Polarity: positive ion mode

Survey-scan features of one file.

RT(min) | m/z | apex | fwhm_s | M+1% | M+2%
8.83 | 171.994 | 1.8e1 | 4 | - | -
8.83 | 114.970 | 1.4e1 | 5 | - | -
8.85 | 141.966 | 6.5e1 | 9 | - | -
8.85 | 101.080 | 8.2e0 | 7 | - | -
8.85 | 114.076 | 9.1e0 | 3 | - | -
8.85 | 137.981 | 7.0e0 | 4 | - | -
8.86 | 236.939 | 5.8e0 | 5 | - | -
8.88 | 114.977 | 1.4e1 | 3 | - | -
8.88 | 208.968 | 6.1e0 | 4 | - | -
8.88 | 102.042 | 5.1e0 | 3 | - | -
8.89 | 139.990 | 2.7e1 | 4 | - | -
8.89 | 199.999 | 1.2e1 | 4 | - | -
8.90 | 128.956 | 6.6e1 | 7 | - | -
8.90 | 176.976 | 7.1e0 | 4 | - | -
8.90 | 171.146 | 6.1e0 | 6 | - | -
8.90 | 102.512 | 4.1e0 | 2 | - | -
8.90 | 117.954 | 1.8e1 | 4 | - | -
8.91 | 139.994 | 3.1e1 | 4 | - | -
8.91 | 142.965 | 9.1e0 | 7 | - | -
8.92 | 127.979 | 7.1e0 | 4 | - | -
8.93 | 112.018 | 6.7e1 | 29 | - | -
8.94 | 182.982 | 2.6e1 | 7 | - | -
8.94 | 100.510 | 2.4e1 | 11 | - | -
8.95 | 143.969 | 2.3e1 | 6 | - | -
8.95 | 149.956 | 1.0e1 | 5 | - | -
8.95 | 144.997 | 7.1e0 | 5 | - | -
8.95 | 149.029 | 4.1e0 | 5 | - | -
8.95 | 201.973 | 2.0e0 | 3 | - | -
8.96 | 186.967 | 6.3e1 | 3 | - | -
8.96 | 111.524 | 1.6e1 | 4 | - | -
8.96 | 129.960 | 6.1e0 | 4 | - | -
8.97 | 1463.890 | 4.1e0 | 3 | - | -
8.98 | 157.998 | 9.3e0 | 4 | - | -
9.00 | 110.020 | 3.4e1 | 22 | - | -
9.01 | 258.890 | 1.6e1 | 6 | - | -
9.01 | 159.969 | 1.2e1 | 4 | - | -
9.01 | 253.922 | 5.1e0 | 3 | - | -
9.02 | 169.979 | 2.0e1 | 7 | - | -
9.02 | 140.994 | 1.5e1 | 8 | - | -
9.04 | 126.963 | 1.1e1 | 6 | - | -
9.04 | 100.013 | 7.8e0 | 2 | - | -
9.04 | 145.922 | 6.2e0 | 5 | - | -
9.04 | 176.964 | 6.1e0 | 4 | - | -
9.04 | 109.021 | 3.0e0 | 8 | - | -
9.05 | 111.987 | 3.5e1 | 8 | - | -
9.05 | 139.994 | 3.4e1 | 8 | - | -
9.05 | 303.907 | 1.3e1 | 5 | - | -
9.05 | 144.989 | 9.1e0 | 5 | - | -
9.05 | 109.518 | 5.1e0 | 5 | - | -
9.06 | 156.985 | 1.7e1 | 5 | - | -
9.06 | 128.958 | 7.0e1 | 14 | - | -
9.06 | 147.061 | 9.1e0 | 6 | - | -
9.07 | 145.952 | 1.2e1 | 5 | - | -
9.08 | 165.983 | 1.0e1 | 4 | - | -
9.09 | 425.149 | 2.9e1 | 7 | - | -
9.09 | 172.000 | 2.2e1 | 4 | - | -
9.09 | 486.107 | 2.0e1 | 4 | - | -
9.09 | 177.051 | 4.8e0 | 4 | - | -
9.10 | 105.071 | 7.9e1 | 9 | - | -
9.10 | 404.217 | 6.6e1 | 6 | - | -
9.10 | 281.111 | 2.5e1 | 6 | - | -
9.10 | 184.987 | 2.0e1 | 6 | - | -
9.10 | 101.071 | 1.2e1 | 3 | - | -
9.10 | 113.024 | 4.7e0 | 6 | - | -
9.11 | 221.062 | 6.1e0 | 8 | - | -
9.12 | 159.967 | 1.3e1 | 4 | - | -
9.12 | 102.014 | 4.1e0 | 5 | - | -
9.13 | 100.509 | 2.8e1 | 7 | - | -
9.13 | 149.022 | 8.1e0 | 8 | - | -
9.14 | 267.134 | 3.9e1 | 5 | - | -
9.14 | 117.937 | 8.4e0 | 5 | - | -
9.14 | 129.052 | 5.1e0 | 5 | - | -
9.14 | 338.296 | 4.1e0 | 4 | - | -
9.15 | 112.966 | 1.9e1 | 5 | - | -
9.15 | 147.979 | 9.1e0 | 5 | - | -
9.16 | 121.071 | 4.3e1 | 4 | - | -
9.16 | 145.934 | 1.6e1 | 5 | - | -
9.17 | 143.966 | 2.4e1 | 8 | - | -
9.17 | 115.971 | 2.4e1 | 4 | - | -
9.17 | 112.525 | 1.1e1 | 6 | - | -
9.17 | 126.953 | 7.1e0 | 4 | - | -
9.23 | 100.012 | 6.1e0 | 6 | - | -
9.24 | 141.964 | 7.3e1 | 12 | - | -
9.24 | 114.977 | 1.3e1 | 4 | - | -
9.24 | 176.990 | 7.1e0 | 6 | - | -
9.25 | 115.962 | 1.8e1 | 4 | - | -
9.25 | 112.527 | 6.1e0 | 3 | - | -
9.27 | 130.972 | 6.8e1 | 29 | - | -
9.28 | 130.007 | 5.1e0 | 6 | - | -
9.28 | 137.984 | 1.3e1 | 5 | - | -
9.28 | 100.970 | 3.0e0 | 3 | - | -
9.29 | 115.967 | 2.7e1 | 6 | - | -
9.29 | 111.986 | 2.5e1 | 3 | - | -
9.29 | 171.154 | 8.9e0 | 5 | - | -
9.29 | 432.247 | 6.1e0 | 4 | - | -
9.30 | 149.019 | 3.0e0 | 3 | - | -
9.31 | 128.953 | 7.5e1 | 3 | - | -
9.32 | 186.967 | 5.8e1 | 14 | - | -
9.32 | 110.022 | 3.5e1 | 8 | - | -
9.33 | 128.956 | 6.4e1 | 4 | - | -
9.34 | 113.967 | 8.2e1 | 37 | - | -
9.34 | 154.995 | 2.6e1 | 6 | - | -
9.34 | 141.005 | 1.1e1 | 6 | - | -
9.34 | 100.008 | 1.1e1 | 3 | - | -
9.34 | 129.982 | 3.0e0 | 4 | - | -
9.35 | 114.086 | 1.1e1 | 4 | - | -
9.35 | 449.255 | 6.1e0 | 4 | - | -
9.36 | 186.958 | 3.6e1 | 5 | - | -
9.36 | 138.966 | 6.1e0 | 3 | - | -
9.36 | 160.982 | 5.1e0 | 3 | - | -
9.37 | 109.107 | 2.0e0 | 4 | - | -
9.38 | 158.012 | 1.2e1 | 6 | - | -
9.38 | 114.079 | 1.0e1 | 4 | - | -
9.38 | 138.000 | 8.1e0 | 3 | - | -
9.38 | 306.896 | 5.1e0 | 5 | - | -
9.39 | 171.998 | 1.4e1 | 4 | - | -
9.41 | 141.967 | 7.3e1 | 5 | - | -
9.41 | 784.567 | 3.0e0 | 6 | - | -
9.42 | 112.960 | 1.8e1 | 5 | - | -
9.44 | 171.156 | 8.1e0 | 5 | - | -
9.44 | 102.040 | 5.1e0 | 5 | - | -
9.45 | 128.956 | 6.8e1 | 8 | - | -
9.45 | 184.990 | 2.2e1 | 3 | - | -
9.45 | 114.021 | 4.1e0 | 6 | - | -
9.48 | 102.090 | 7.1e0 | 3 | - | -
9.49 | 141.964 | 7.0e1 | 4 | - | -
9.49 | 130.968 | 5.7e1 | 4 | - | -
9.49 | 153.997 | 8.1e0 | 6 | - | -
9.50 | 156.981 | 2.0e1 | 3 | - | -
9.52 | 100.015 | 9.2e0 | 6 | - | -
9.52 | 165.990 | 8.1e0 | 6 | - | -
9.53 | 100.006 | 6.1e0 | 4 | - | -
9.53 | 102.507 | 4.1e0 | 4 | - | -
9.54 | 139.997 | 3.5e1 | 4 | - | -
9.54 | 153.983 | 1.4e1 | 5 | - | -
9.56 | 163.996 | 6.1e0 | 4 | - | -
9.56 | 186.965 | 5.7e1 | 10 | - | -
9.56 | 111.980 | 2.1e1 | 3 | - | -
9.57 | 100.509 | 2.7e1 | 6 | - | -
9.58 | 110.019 | 3.7e1 | 7 | - | -
9.59 | 154.994 | 2.8e1 | 4 | - | -
9.59 | 156.982 | 1.9e1 | 3 | - | -
9.60 | 112.519 | 1.5e1 | 4 | - | -
9.60 | 112.129 | 4.1e0 | 3 | - | -
9.61 | 141.969 | 8.0e1 | 9 | - | -
9.63 | 100.965 | 4.1e0 | 5 | - | -
9.65 | 114.021 | 6.1e0 | 2 | - | -
9.67 | 100.513 | 3.1e1 | 6 | - | -
9.67 | 141.005 | 1.7e1 | 4 | - | -
9.67 | 163.997 | 7.0e0 | 6 | - | -
9.67 | 102.032 | 5.7e0 | 4 | - | -
9.67 | 450.275 | 3.0e0 | 5 | - | -
9.68 | 129.053 | 4.7e0 | 4 | - | -
9.70 | 186.969 | 5.8e1 | 5 | - | -
9.70 | 100.507 | 2.9e1 | 8 | - | -
9.70 | 113.014 | 1.3e1 | 5 | - | -
9.71 | 114.075 | 1.3e1 | 3 | - | -
9.72 | 130.971 | 6.4e1 | 32 | - | -
9.72 | 111.981 | 2.4e1 | 6 | - | -
9.72 | 142.977 | 1.3e1 | 4 | - | -
9.72 | 154.005 | 7.9e0 | 5 | - | -
9.73 | 258.887 | 1.3e1 | 4 | - | -
9.73 | 165.986 | 9.1e0 | 6 | - | -
9.73 | 213.897 | 7.8e0 | 5 | - | -
9.74 | 128.956 | 6.4e1 | 20 | - | -
9.74 | 158.009 | 7.1e0 | 5 | - | -
9.75 | 171.149 | 7.1e0 | 6 | - | -
9.75 | 125.966 | 4.1e0 | 4 | - | -
9.76 | 101.075 | 8.1e0 | 6 | - | -
9.77 | 186.963 | 5.0e1 | 8 | - | -
9.77 | 102.090 | 8.0e0 | 7 | - | -
9.78 | 111.984 | 3.1e1 | 9 | - | -
9.78 | 111.520 | 2.0e1 | 11 | - | -
9.78 | 101.014 | 7.1e0 | 4 | - | -
9.78 | 114.085 | 8.9e0 | 5 | - | -
9.79 | 146.990 | 5.1e0 | 4 | - | -
9.79 | 113.518 | 4.1e0 | 4 | - | -
9.81 | 131.978 | 3.0e0 | 3 | - | -
9.82 | 169.988 | 2.7e1 | 7 | - | -
9.82 | 185.000 | 1.9e1 | 4 | - | -
9.83 | 241.892 | 2.0e1 | 4 | - | -
9.84 | 199.994 | 8.7e0 | 5 | - | -
9.85 | 140.980 | 1.3e1 | 3 | - | -
9.86 | 100.013 | 1.1e1 | 9 | - | -
9.86 | 260.880 | 6.4e0 | 5 | - | -
9.87 | 115.971 | 2.9e1 | 7 | - | -
9.88 | 101.073 | 1.3e1 | 3 | - | -
9.89 | 110.021 | 4.4e1 | 27 | - | -
9.89 | 112.962 | 1.7e1 | 7 | - | -
9.90 | 153.990 | 9.1e0 | 8 | - | -
9.90 | 171.164 | 5.1e0 | 4 | - | -
9.91 | 242.895 | 1.1e1 | 4 | - | -
9.92 | 112.019 | 7.8e1 | 32 | - | -
9.93 | 101.510 | 5.1e0 | 4 | - | -
9.94 | 139.024 | 1.1e1 | 6 | - | -
9.94 | 149.955 | 6.4e0 | 3 | - | -
9.94 | 101.969 | 3.0e0 | 4 | - | -
9.94 | 224.982 | 2.0e0 | 4 | - | -
9.94 | 113.019 | 1.6e1 | 13 | - | -
9.96 | 184.978 | 2.6e1 | 3 | - | -
9.96 | 109.023 | 3.0e0 | 3 | - | -
9.97 | 114.079 | 8.8e0 | 7 | - | -
9.97 | 114.984 | 8.0e0 | 4 | - | -
9.97 | 101.011 | 5.1e0 | 3 | - | -
9.98 | 124.971 | 4.6e0 | 5 | - | -
9.98 | 170.999 | 4.1e0 | 3 | - | -
9.98 | 624.642 | 3.0e0 | 3 | - | -
9.98 | 100.024 | 3.0e0 | 4 | - | -
9.99 | 143.969 | 2.3e1 | 9 | - | -
9.99 | 126.962 | 1.0e1 | 3 | - | -
10.00 | 274.882 | 6.7e0 | 4 | - | -
10.03 | 494.251 | 7.1e0 | 6 | - | -
10.04 | 186.970 | 6.4e1 | 5 | - | -
10.04 | 446.266 | 5.8e1 | 9 | - | -
10.04 | 111.983 | 2.8e1 | 9 | - | -
10.04 | 112.523 | 1.7e1 | 8 | - | -
10.04 | 156.983 | 1.6e1 | 6 | - | -
10.05 | 415.228 | 7.0e1 | 6 | - | -
10.05 | 109.023 | 6.1e0 | 2 | - | -
10.05 | 204.991 | 3.1e0 | 4 | - | -
10.05 | 135.081 | 3.0e0 | 4 | - | -
10.05 | 141.967 | 7.6e1 | 12 | - | -
10.05 | 101.013 | 8.1e0 | 3 | - | -
10.06 | 416.216 | 2.6e1 | 5 | - | -
10.06 | 265.883 | 4.1e0 | 4 | - | -
10.07 | 115.969 | 2.5e1 | 4 | - | -
10.07 | 125.968 | 4.1e0 | 6 | - | -
10.09 | 112.016 | 8.4e1 | 7 | - | -
10.09 | 128.955 | 6.2e1 | 8 | - | -
10.10 | 139.993 | 3.6e1 | 5 | - | -
10.10 | 145.928 | 8.1e0 | 4 | - | -
10.11 | 142.965 | 9.1e0 | 8 | - | -
10.12 | 113.968 | 8.0e1 | 53 | - | -
10.12 | 100.510 | 3.4e1 | 26 | - | -
10.12 | 113.015 | 1.4e1 | 6 | - | -
10.12 | 117.962 | 1.2e1 | 7 | - | -
10.13 | 141.006 | 1.5e1 | 5 | - | -
10.13 | 176.974 | 8.1e0 | 4 | - | -
10.13 | 129.043 | 3.0e0 | 6 | - | -
10.14 | 101.010 | 5.1e0 | 3 | - | -
10.14 | 103.957 | 3.0e0 | 5 | - | -
10.14 | 126.952 | 3.0e0 | 5 | - | -
10.16 | 115.963 | 2.1e1 | 6 | - | -
10.16 | 102.028 | 1.0e1 | 6 | - | -
10.17 | 184.995 | 2.8e1 | 11 | - | -
10.17 | 111.981 | 2.1e1 | 3 | - | -
10.17 | 165.996 | 1.2e1 | 5 | - | -
10.20 | 186.964 | 4.6e1 | 4 | - | -
10.20 | 158.004 | 9.1e0 | 4 | - | -
10.21 | 243.897 | 1.4e1 | 5 | - | -
10.21 | 112.518 | 1.2e1 | 9 | - | -
10.22 | 337.247 | 1.0e2 | 11 | - | -
10.22 | 141.965 | 7.0e1 | 14 | - | -
10.22 | 147.968 | 7.1e0 | 5 | - | -
10.23 | 128.956 | 5.5e1 | 5 | - | -
10.25 | 112.017 | 9.1e1 | 21 | - | -
10.25 | 346.304 | 6.9e1 | 4 | - | -
10.26 | 112.020 | 6.8e1 | 5 | - | -
10.26 | 368.158 | 4.4e1 | 4 | - | -
10.26 | 135.122 | 2.0e1 | 4 | - | -
10.26 | 100.010 | 1.5e1 | 5 | - | -
10.27 | 571.257 | 3.8e1 | 5 | - | -
10.27 | 297.257 | 1.1e1 | 4 | - | -
10.28 | 696.433 | 2.4e1 | 5 | - | -
10.28 | 169.986 | 2.1e1 | 4 | - | -
10.29 | 368.665 | 2.1e1 | 3 | - | -
10.29 | 382.258 | 8.1e0 | 6 | - | -
10.29 | 263.251 | 5.1e0 | 4 | - | -
10.30 | 111.982 | 1.3e1 | 4 | - | -
10.30 | 704.856 | 1.0e1 | 5 | - | -
10.31 | 130.975 | 4.9e1 | 7 | - | -
10.31 | 182.986 | 1.9e1 | 4 | - | -
10.32 | 390.313 | 2.3e1 | 3 | - | -
10.32 | 201.029 | 5.3e0 | 4 | - | -
10.33 | 831.230 | 4.1e0 | 5 | - | -
10.35 | 114.976 | 8.1e0 | 4 | - | -
10.36 | 730.302 | 1.1e2 | 7 | - | -
10.36 | 110.021 | 3.9e1 | 22 | - | -
10.36 | 113.021 | 1.7e1 | 5 | - | -
10.37 | 261.232 | 4.5e1 | 4 | - | -
10.37 | 135.120 | 1.6e1 | 3 | - | -
10.37 | 138.976 | 6.1e0 | 4 | - | -
10.38 | 569.256 | 2.3e1 | 6 | - | -
10.38 | 568.252 | 1.8e1 | 5 | - | -
10.38 | 732.294 | 1.3e1 | 4 | - | -
10.38 | 154.994 | 2.7e1 | 4 | - | -
10.38 | 101.072 | 1.1e1 | 6 | - | -
10.39 | 139.994 | 4.1e1 | 14 | - | -
10.40 | 285.129 | 1.7e1 | 5 | - | -
10.40 | 146.974 | 7.1e0 | 5 | - | -
10.40 | 109.028 | 6.7e0 | 5 | - | -
10.42 | 169.983 | 1.9e1 | 5 | - | -
10.42 | 187.960 | 3.3e0 | 4 | - | -
10.43 | 181.129 | 2.1e1 | 8 | - | -
10.45 | 130.970 | 4.7e1 | 10 | - | -
10.45 | 337.253 | 1.2e1 | 4 | - | -
10.45 | 142.988 | 9.2e0 | 3 | - | -
10.45 | 155.983 | 5.1e0 | 5 | - | -
10.46 | 101.074 | 9.3e0 | 11 | - | -
10.47 | 124.951 | 4.1e0 | 7 | - | -
10.48 | 186.964 | 5.3e1 | 4 | - | -
10.48 | 143.956 | 1.4e1 | 3 | - | -
10.49 | 113.966 | 7.3e1 | 8 | - | -
10.49 | 130.974 | 3.9e1 | 10 | - | -
10.49 | 100.510 | 3.7e1 | 9 | - | -
10.49 | 112.525 | 1.4e1 | 5 | - | -
10.49 | 346.324 | 3.0e0 | 4 | - | -
10.50 | 100.009 | 8.1e0 | 6 | - | -
10.52 | 476.284 | 7.7e1 | 3 | - | -
10.52 | 335.267 | 4.5e1 | 5 | - | -
10.54 | 659.370 | 3.0e1 | 7 | - | -
10.54 | 117.938 | 6.7e0 | 4 | - | -
10.54 | 101.011 | 5.1e0 | 6 | - | -
10.54 | 695.428 | 8.2e1 | 5 | - | -
10.54 | 269.188 | 9.1e0 | 6 | - | -
10.54 | 172.972 | 6.1e0 | 5 | - | -
10.55 | 354.274 | 7.5e1 | 3 | - | -
10.55 | 182.988 | 2.8e1 | 5 | - | -
10.55 | 355.297 | 1.6e1 | 3 | - | -
10.56 | 139.993 | 4.0e1 | 3 | - | -
10.57 | 128.955 | 5.8e1 | 11 | - | -
10.57 | 100.512 | 4.2e1 | 4 | - | -
10.57 | 241.881 | 1.9e1 | 4 | - | -
10.58 | 519.343 | 1.0e2 | 3 | - | -
10.58 | 110.019 | 4.4e1 | 15 | - | -
10.58 | 140.998 | 1.6e1 | 3 | - | -
10.59 | 677.383 | 1.9e1 | 7 | - | -
10.59 | 336.281 | 6.1e0 | 3 | - | -
10.59 | 781.383 | 4.7e0 | 5 | - | -
10.60 | 659.385 | 2.1e1 | 5 | - | -
10.60 | 114.976 | 1.1e1 | 3 | - | -
10.60 | 254.927 | 3.0e0 | 5 | - | -
10.60 | 113.968 | 7.3e1 | 65 | - | -
10.62 | 172.983 | 7.1e0 | 3 | - | -
10.63 | 157.997 | 8.5e0 | 5 | - | -
10.64 | 111.523 | 3.3e1 | 12 | - | -
10.64 | 112.519 | 1.6e1 | 7 | - | -
10.64 | 100.018 | 7.3e0 | 5 | - | -
10.65 | 358.164 | 7.4e0 | 5 | - | -
10.66 | 184.993 | 2.4e1 | 4 | - | -
10.66 | 732.305 | 1.8e1 | 4 | - | -
10.68 | 130.973 | 4.6e1 | 6 | - | -
10.68 | 143.963 | 2.5e1 | 9 | - | -
10.68 | 286.129 | 8.1e0 | 3 | - | -
10.68 | 101.504 | 6.1e0 | 5 | - | -
10.69 | 130.970 | 3.9e1 | 6 | - | -
10.69 | 111.981 | 1.9e1 | 6 | - | -
10.69 | 112.513 | 1.3e1 | 6 | - | -
10.71 | 335.267 | 7.2e1 | 6 | - | -
10.71 | 112.970 | 1.7e1 | 6 | - | -
10.71 | 102.031 | 7.1e0 | 2 | - | -
10.73 | 110.020 | 4.5e1 | 11 | - | -
10.73 | 139.993 | 4.0e1 | 4 | - | -
10.73 | 115.969 | 3.8e1 | 8 | - | -
10.74 | 141.966 | 6.8e1 | 11 | - | -
10.74 | 477.276 | 2.6e1 | 5 | - | -
10.74 | 184.989 | 2.6e1 | 2 | - | -
10.74 | 153.980 | 1.0e1 | 6 | - | -
10.74 | 126.971 | 7.1e0 | 5 | - | -
10.75 | 115.965 | 2.9e1 | 5 | - | -
10.76 | 167.991 | 5.1e0 | 3 | - | -
10.76 | 186.958 | 4.1e1 | 6 | - | -
10.76 | 102.086 | 7.1e0 | 4 | - | -
10.78 | 158.966 | 1.1e2 | 5 | - | -
10.78 | 130.970 | 4.1e1 | 9 | - | -
10.79 | 154.996 | 2.3e1 | 5 | - | -
10.79 | 101.021 | 6.1e0 | 5 | - | -
10.81 | 117.965 | 1.8e1 | 4 | - | -
10.81 | 101.070 | 1.4e1 | 8 | - | -
10.81 | 170.000 | 1.3e1 | 5 | - | -
10.81 | 137.989 | 6.1e0 | 4 | - | -
10.82 | 100.508 | 3.6e1 | 15 | - | -
10.82 | 112.964 | 1.2e1 | 5 | - | -
10.82 | 149.027 | 7.1e0 | 4 | - | -
10.82 | 101.011 | 5.1e0 | 5 | - | -
10.83 | 113.018 | 1.6e1 | 9 | - | -
10.83 | 145.935 | 1.1e1 | 5 | - | -
10.84 | 111.519 | 3.0e1 | 9 | - | -
10.84 | 295.888 | 4.1e0 | 3 | - | -
10.85 | 139.992 | 4.1e1 | 7 | - | -
10.85 | 335.276 | 3.6e1 | 4 | - | -
10.85 | 241.893 | 2.5e1 | 9 | - | -
10.87 | 145.954 | 2.0e1 | 7 | - | -
10.87 | 114.976 | 9.1e0 | 8 | - | -
10.87 | 260.887 | 8.1e0 | 3 | - | -
10.91 | 278.231 | 6.4e1 | 5 | - | -
10.92 | 141.962 | 6.3e1 | 5 | - | -
10.92 | 143.964 | 3.4e1 | 4 | - | -
10.93 | 163.999 | 5.1e0 | 4 | - | -
10.94 | 223.998 | 9.1e0 | 6 | - | -
10.94 | 124.958 | 7.1e0 | 5 | - | -
10.94 | 185.987 | 5.1e0 | 5 | - | -
10.95 | 128.956 | 5.6e1 | 12 | - | -
10.95 | 140.963 | 6.8e0 | 3 | - | -
10.97 | 331.154 | 1.7e1 | 4 | - | -
10.97 | 242.890 | 8.1e0 | 5 | - | -
10.98 | 233.163 | 6.1e0 | 5 | - | -
10.99 | 110.023 | 4.4e1 | 7 | - | -
10.99 | 154.985 | 2.8e1 | 4 | - | -
11.01 | 112.515 | 1.6e1 | 5 | - | -
